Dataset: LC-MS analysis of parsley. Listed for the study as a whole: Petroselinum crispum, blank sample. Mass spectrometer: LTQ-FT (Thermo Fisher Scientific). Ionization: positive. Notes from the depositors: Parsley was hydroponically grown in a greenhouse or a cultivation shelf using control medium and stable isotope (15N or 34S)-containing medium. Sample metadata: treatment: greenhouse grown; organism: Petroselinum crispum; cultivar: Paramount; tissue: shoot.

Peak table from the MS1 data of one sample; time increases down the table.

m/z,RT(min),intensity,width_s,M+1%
432.226,81.21,4.1e4,21,15
672.416,81.32,8.3e4,19,32
655.390,81.32,3.7e4,21,41
476.252,81.39,1.2e5,19,13
1039.673,81.92,4.4e4,16,69
193.086,82.15,3.2e4,16,-
193.086,82.25,4.2e4,15,14
532.348,82.29,3.9e4,19,23
204.102,82.32,5.4e4,19,11
517.185,82.37,9.3e4,19,29
784.429,82.40,5.1e4,46,44
193.086,82.40,4.3e4,16,14
728.269,82.40,3.3e4,21,-
327.271,82.43,3.2e4,66,20
376.288,82.46,2.9e4,41,-
246.185,82.56,5.5e4,20,20
288.123,82.98,4.4e4,24,-
271.096,83.01,1.1e5,24,17
455.240,83.04,7.3e4,26,26
882.536,83.04,4.8e4,18,61
471.214,83.11,4.0e4,26,35
581.583,83.11,2.9e4,11,-
649.997,83.11,2.8e4,33,-
660.353,83.14,3.7e4,19,44
526.189,83.14,2.9e4,8,-
223.096,83.17,3.9e4,17,-
526.169,83.17,3.3e4,8,-
649.973,83.17,3.2e4,12,-
651.156,83.20,1.1e5,10,28
581.560,83.20,3.5e4,13,-
562.953,83.20,3.2e4,33,-
526.176,83.20,2.9e4,12,-
517.717,83.20,2.8e4,35,-
372.229,83.24,4.6e4,12,-
798.379,83.24,3.7e4,8,67
964.827,83.24,3.5e4,35,-
843.098,83.24,3.4e4,39,-
581.567,83.24,3.3e4,11,-
967.423,83.24,3.2e4,35,-
962.246,83.24,3.2e4,33,-
